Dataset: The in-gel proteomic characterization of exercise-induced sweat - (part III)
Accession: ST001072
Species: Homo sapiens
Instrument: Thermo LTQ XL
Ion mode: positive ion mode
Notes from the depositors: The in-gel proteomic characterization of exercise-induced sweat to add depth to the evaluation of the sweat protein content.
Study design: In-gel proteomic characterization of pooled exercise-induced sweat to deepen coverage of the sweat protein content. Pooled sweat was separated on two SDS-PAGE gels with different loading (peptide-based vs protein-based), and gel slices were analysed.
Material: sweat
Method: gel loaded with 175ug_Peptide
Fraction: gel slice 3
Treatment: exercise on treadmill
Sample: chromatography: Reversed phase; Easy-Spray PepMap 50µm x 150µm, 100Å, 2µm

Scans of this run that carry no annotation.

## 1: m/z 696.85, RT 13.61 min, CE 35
M/Z: 560.94; 581.92; 582.90; 600.19; 602.32; 603.00; 603.91; 620.81; 650.82; 658.60; 660.61; 678.01; 678.69; 679.64; 696.66
Intensity: 100; 2; 6; 1; 4; 19; 1; 1; 2; 2; 2; 2; 18; 3; 3

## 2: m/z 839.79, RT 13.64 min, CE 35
M/Z: 430.89; 510.17; 560.68; 566.80; 567.95; 632.05; 634.87; 645.23; 702.74; 703.77; 721.20; 724.76; 725.73; 729.15; 742.44; 743.50; 744.83; 745.71; 754.88; 763.68; 765.97; 768.05; 773.77; 776.59; 792.95; 793.78; 801.17; 802.64; 803.53; 804.39; 807.07; 818.93; 820.39; 821.23; 821.87; 839.64
Intensity: 14; 4; 4; 18; 5; 4; 3; 3; 96; 100; 4; 42; 70; 3; 7; 15; 21; 53; 15; 9; 5; 4; 4; 6; 6; 13; 4; 4; 21; 5; 4; 4; 26; 42; 99; 13

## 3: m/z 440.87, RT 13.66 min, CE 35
M/Z: 159.00; 241.32; 253.21; 264.24; 281.99; 304.17; 305.07; 325.90; 327.01; 327.78; 343.18; 344.29; 346.02; 346.85; 347.89; 348.65; 355.01; 366.97; 367.84; 380.00; 382.99; 388.89; 395.90; 396.77; 399.86; 405.20; 405.90; 407.78; 411.25; 411.90; 413.14; 420.74; 421.98; 422.94; 423.85; 440.88
Intensity: 21; 1; 1; 1; 1; 6; 4; 9; 4; 3; 2; 4; 6; 10; 2; 1; 3; 2; 1; 1; 2; 2; 4; 1; 3; 2; 2; 1; 2; 2; 2; 3; 39; 100; 6; 9

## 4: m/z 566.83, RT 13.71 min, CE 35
M/Z: 294.95; 348.97; 378.98; 429.21; 430.27; 430.90; 444.86; 451.71; 452.85; 467.72; 469.20; 470.68; 472.00; 472.88; 478.97; 481.60; 489.54; 490.54; 502.52; 509.21; 512.32; 518.45; 520.68; 523.07; 523.90; 528.80; 530.09; 531.01; 538.90; 546.26; 547.10; 547.97; 548.81; 549.82; 557.31; 566.86
Intensity: 1; 1; 2; 2; 17; 88; 2; 8; 31; 1; 1; 4; 9; 37; 2; 2; 3; 2; 1; 2; 2; 1; 3; 3; 3; 6; 1; 11; 1; 3; 5; 18; 100; 9; 2; 14

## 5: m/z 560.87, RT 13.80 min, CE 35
M/Z: 158.93; 278.67; 356.84; 370.12; 404.89; 408.54; 423.79; 424.94; 445.87; 446.81; 464.11; 464.83; 466.80; 467.75; 476.11; 484.30; 486.55; 498.77; 501.09; 502.31; 503.15; 506.49; 514.75; 516.00; 517.11; 517.98; 520.04; 522.92; 524.00; 524.95; 530.66; 540.88; 541.97; 542.77; 543.67; 560.66
Intensity: 11; 2; 2; 2; 2; 2; 9; 32; 5; 9; 2; 4; 80; 3; 4; 5; 2; 2; 2; 4; 3; 2; 3; 6; 4; 3; 2; 7; 3; 4; 4; 5; 15; 100; 13; 18

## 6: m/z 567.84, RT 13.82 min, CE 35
M/Z: 309.97; 337.09; 430.86; 431.85; 440.11; 442.28; 448.29; 451.72; 452.92; 453.97; 471.02; 472.77; 473.82; 482.26; 483.06; 484.16; 490.09; 491.62; 503.57; 504.95; 506.97; 512.00; 513.26; 521.62; 522.87; 523.87; 529.77; 530.95; 531.81; 539.59; 548.10; 549.15; 549.89; 550.78; 557.56; 567.61
Intensity: 2; 2; 91; 26; 3; 2; 2; 3; 26; 19; 4; 19; 26; 4; 6; 4; 4; 8; 2; 4; 3; 2; 2; 3; 5; 4; 2; 2; 6; 2; 9; 57; 100; 10; 4; 13

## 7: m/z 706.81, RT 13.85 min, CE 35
M/Z: 424.93; 499.09; 548.89; 569.93; 570.88; 575.17; 588.66; 591.00; 592.00; 592.81; 594.67; 605.26; 610.23; 610.93; 612.78; 614.03; 615.92; 618.35; 621.81; 630.66; 636.76; 643.81; 646.80; 647.60; 649.88; 660.29; 662.21; 668.80; 670.21; 670.91; 675.86; 686.68; 688.54; 689.73; 697.58; 706.80
Intensity: 2; 3; 3; 21; 29; 3; 2; 3; 11; 100; 2; 2; 4; 3; 74; 2; 2; 4; 4; 15; 2; 3; 2; 2; 6; 4; 2; 7; 4; 2; 3; 5; 72; 6; 2; 8

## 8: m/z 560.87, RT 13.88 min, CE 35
M/Z: 158.99; 424.96; 431.27; 433.94; 441.15; 446.23; 446.84; 447.69; 462.97; 465.85; 466.92; 467.90; 473.80; 475.91; 478.42; 481.78; 483.14; 484.39; 485.93; 488.90; 497.76; 506.90; 514.68; 516.29; 517.00; 519.46; 522.54; 524.92; 530.87; 533.31; 540.89; 541.85; 542.83; 543.86; 555.66; 560.79
Intensity: 7; 30; 1; 2; 2; 1; 12; 2; 2; 8; 60; 5; 1; 2; 1; 3; 1; 5; 1; 2; 1; 2; 4; 1; 5; 2; 2; 6; 2; 2; 6; 17; 100; 16; 1; 17

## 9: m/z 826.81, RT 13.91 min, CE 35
M/Z: 424.74; 545.05; 554.78; 560.96; 689.81; 690.82; 695.08; 696.86; 707.11; 707.94; 708.68; 711.81; 712.76; 716.98; 729.08; 729.72; 730.63; 732.16; 732.77; 738.85; 741.49; 746.61; 750.80; 763.68; 780.72; 782.87; 785.52; 788.43; 790.55; 798.06; 799.52; 806.86; 807.88; 808.70; 809.69; 826.81
Intensity: 2; 3; 4; 5; 31; 100; 3; 6; 4; 4; 5; 20; 58; 2; 2; 4; 11; 9; 31; 4; 5; 2; 2; 4; 6; 2; 5; 4; 7; 4; 3; 5; 24; 86; 6; 12

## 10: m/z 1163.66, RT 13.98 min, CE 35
M/Z: 561.02; 696.84; 754.79; 809.77; 821.05; 874.88; 891.09; 891.81; 902.59; 909.61; 955.85; 956.88; 964.15; 975.39; 1004.97; 1008.69; 1024.85; 1026.58; 1027.62; 1031.88; 1045.43; 1048.25; 1048.89; 1049.74; 1063.96; 1066.57; 1067.72; 1069.31; 1117.54; 1119.63; 1125.25; 1127.45; 1143.64; 1144.74; 1145.50; 1146.23
Intensity: 5; 3; 4; 4; 5; 4; 9; 5; 4; 4; 4; 5; 9; 9; 4; 4; 3; 39; 100; 4; 8; 18; 20; 67; 4; 9; 13; 26; 8; 5; 4; 7; 5; 7; 53; 4

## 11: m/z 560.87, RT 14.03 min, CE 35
M/Z: 158.80; 191.03; 424.25; 424.96; 430.64; 434.74; 445.04; 445.91; 446.87; 450.86; 454.67; 460.93; 465.00; 465.90; 466.80; 472.68; 481.14; 482.10; 484.13; 484.89; 512.98; 514.81; 516.69; 523.91; 524.98; 526.59; 530.12; 532.10; 541.17; 542.11; 542.84; 543.76; 544.46; 551.27; 557.95; 560.82
Intensity: 9; 1; 14; 33; 3; 1; 2; 6; 8; 2; 2; 2; 2; 7; 64; 2; 2; 2; 3; 2; 2; 4; 5; 5; 3; 2; 2; 2; 6; 32; 100; 11; 2; 2; 1; 14

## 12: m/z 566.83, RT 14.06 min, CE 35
M/Z: 336.87; 380.91; 417.17; 418.11; 427.82; 430.26; 430.87; 435.17; 444.77; 451.93; 452.94; 454.02; 470.13; 471.91; 472.77; 473.81; 481.45; 489.83; 490.76; 504.01; 507.42; 510.65; 521.02; 521.82; 523.01; 528.88; 530.90; 531.71; 535.89; 545.51; 546.82; 548.21; 548.88; 549.78; 558.22; 566.83
Intensity: 2; 1; 1; 2; 1; 8; 100; 2; 1; 4; 20; 1; 2; 7; 35; 3; 3; 2; 3; 1; 2; 2; 2; 2; 2; 2; 7; 1; 1; 1; 7; 31; 82; 7; 2; 15
